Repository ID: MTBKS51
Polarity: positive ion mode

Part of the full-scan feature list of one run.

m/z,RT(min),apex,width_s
145.049,0.92,1.8e2,4
318.031,0.93,1.1e3,5
664.090,0.93,3.5e2,4
1023.105,0.93,3.2e2,3
650.183,0.93,2.8e2,3
261.031,0.93,2.6e2,5
972.152,0.93,2.6e2,3
1120.132,0.93,2.2e2,3
320.033,0.93,1.7e2,5
308.076,0.94,2.1e3,5
778.037,0.94,4.1e2,5
310.084,0.94,2.6e2,4
319.039,0.94,1.7e2,4
460.187,0.94,1.7e2,4
705.052,0.95,5.6e2,3
309.087,0.95,4.0e2,5
179.047,0.95,1.9e2,5
435.939,0.96,5.6e2,6
263.011,0.96,3.7e2,12
104.104,0.96,3.3e2,10
346.038,0.96,5.2e2,4
277.028,0.96,2.0e2,7
118.086,0.96,1.9e2,3
118.084,1.33,2.9e2,3
150.056,1.42,1.7e2,7
309.088,1.46,7.4e2,9
179.046,1.46,4.8e2,8
310.081,1.46,4.1e2,9
308.510,1.46,2.1e2,5
233.055,1.46,1.8e2,7
308.067,1.47,2.2e3,7
974.164,1.47,5.5e2,5
705.052,1.48,2.4e2,8
482.090,1.50,2.0e2,7
664.089,1.50,1.9e2,7
318.032,1.61,4.7e2,11
333.996,1.61,1.7e2,15
118.029,1.62,8.2e2,9
280.079,1.62,5.5e2,7
639.094,1.62,2.9e2,6
360.030,1.63,1.9e2,8
332.987,1.65,2.1e2,6
332.989,1.66,2.2e2,12
332.122,1.84,1.1e3,4
307.069,1.88,5.6e2,5
484.099,1.88,2.0e2,4
613.137,1.89,3.5e2,3
182.078,1.89,2.6e2,6
308.078,1.89,1.8e2,4
165.052,1.89,1.6e2,5
414.148,1.95,2.1e2,4
121.062,2.00,2.4e2,5
147.042,2.03,5.4e2,4
132.098,2.06,4.4e2,4
180.084,2.16,2.8e2,4
180.086,2.17,2.5e2,5
124.037,2.18,3.2e2,4
538.105,2.29,7.5e2,4
146.059,2.35,1.8e2,4
403.102,2.35,1.7e2,3
226.063,2.38,8.0e2,4
209.040,2.38,2.6e2,4
568.147,2.38,2.0e2,3
180.063,2.38,1.6e2,3
210.071,2.41,4.6e2,3
127.037,2.50,1.7e2,4
241.048,2.54,2.8e2,3
166.077,2.55,8.5e2,4
485.195,2.55,2.7e2,3
167.089,2.55,1.8e2,4
120.076,2.56,6.0e2,4
358.078,2.62,1.7e2,6
158.079,2.63,1.8e2,6
220.113,2.69,3.4e2,3
125.021,2.73,3.0e2,4
355.103,2.85,1.7e2,3
192.136,2.89,5.5e2,3
158.960,3.10,1.6e2,77
191.030,3.21,3.0e2,2
205.093,3.22,4.2e2,3
502.968,3.32,2.3e2,4
498.152,3.32,2.6e2,5
422.010,3.32,1.7e2,5
369.099,3.33,1.1e3,3
862.182,3.33,7.8e2,3
130.062,3.33,4.3e2,4
817.135,3.33,3.8e2,3
498.149,3.33,3.1e2,3
208.060,3.33,2.6e2,3
494.100,3.33,1.9e2,3
414.144,3.34,1.7e3,3
252.101,3.34,1.3e3,3
202.121,3.34,4.7e2,4
253.108,3.34,2.6e2,3
381.129,3.34,2.3e2,2
254.102,3.34,1.9e2,3
207.058,3.42,6.2e2,3
225.071,3.42,3.5e2,3
404.141,3.42,2.1e2,4
440.025,3.42,2.1e2,3
249.080,3.48,5.3e2,3
307.167,3.50,1.9e2,4
757.187,3.54,1.9e2,3
279.126,3.55,3.9e2,3
277.155,3.60,1.1e3,3
278.164,3.60,2.5e2,3
369.108,3.67,2.5e2,4
353.123,3.70,2.2e2,3
741.194,3.72,4.9e3,3
595.142,3.72,1.2e3,2
433.098,3.72,7.5e2,3
440.131,3.73,2.6e2,3
422.123,3.73,1.8e2,2
364.113,3.74,2.2e2,2
440.025,3.81,2.8e2,4
307.171,3.81,2.2e2,2
411.074,3.81,1.8e2,4
225.067,3.81,1.9e3,3
208.069,3.81,5.8e2,4
664.083,3.81,5.4e2,3
607.118,3.81,5.1e2,3
635.129,3.81,4.7e2,3
387.116,3.81,4.3e2,3
795.198,3.81,3.8e2,3
665.088,3.81,3.8e2,3
827.133,3.81,3.4e2,3
226.077,3.81,3.4e2,3
800.169,3.81,3.1e2,3
425.070,3.81,3.0e2,4
207.477,3.81,2.9e2,3
325.106,3.81,2.9e2,3
441.035,3.81,2.5e2,4
826.124,3.81,2.4e2,4
773.209,3.81,2.2e2,2
175.037,3.81,2.2e2,3
673.098,3.81,1.9e2,3
224.065,3.81,1.9e2,4
369.108,3.81,1.9e2,3
409.098,3.81,1.7e2,3
993.212,3.81,1.6e2,3
790.240,3.82,4.9e2,3
404.141,3.82,4.3e2,4
386.109,3.82,3.5e2,4
919.077,3.84,5.6e2,2
399.106,3.85,1.7e3,3
237.061,3.85,1.3e3,3
877.151,3.85,5.3e2,3
160.070,3.86,7.6e2,3
595.140,3.86,4.8e2,3
532.978,3.86,2.3e2,3
558.169,3.86,2.2e2,2
238.069,3.86,2.2e2,3
319.135,3.86,1.8e2,3
193.122,3.90,3.4e2,3
741.190,3.95,4.4e2,3
404.139,3.96,1.2e3,4
225.070,3.96,8.7e2,4
441.032,3.96,3.6e2,3
440.026,3.96,3.3e2,4
425.074,3.96,3.0e2,4
208.068,3.96,3.0e2,3
665.088,3.96,2.9e2,2
411.074,3.96,2.3e2,4
386.109,3.96,2.2e2,3
795.194,3.96,2.1e2,3
790.241,3.96,2.1e2,3
418.154,3.96,1.8e2,3
635.131,3.96,1.8e2,3
224.064,3.96,1.7e2,4
611.136,3.97,7.9e2,3
409.098,3.97,2.1e2,3
664.079,3.97,1.7e2,3
530.197,3.98,2.9e2,3
538.175,3.98,2.3e2,4
387.190,4.00,2.3e2,3
207.133,4.01,5.3e2,3
492.132,4.06,3.3e2,3
757.187,4.08,1.8e2,4
1343.287,4.15,4.4e2,4
325.046,4.17,1.7e2,5
648.055,4.24,2.1e2,3
595.132,4.25,6.0e3,4
596.148,4.25,2.4e3,3
433.097,4.25,1.2e3,3
162.053,4.25,1.7e2,3
340.149,4.25,2.7e2,4
340.153,4.26,2.7e2,5
231.046,4.27,1.7e2,3
236.171,4.32,8.6e2,2
235.619,4.33,5.5e2,3
235.415,4.33,1.8e2,2
510.140,4.37,2.2e2,2
443.282,4.40,2.8e2,3
402.112,4.42,2.4e2,3
237.065,4.43,6.4e2,4
240.065,4.43,2.9e2,3
118.031,4.43,2.5e2,4
399.108,4.44,8.0e2,3
160.072,4.44,5.1e2,4
130.064,4.44,2.2e2,4
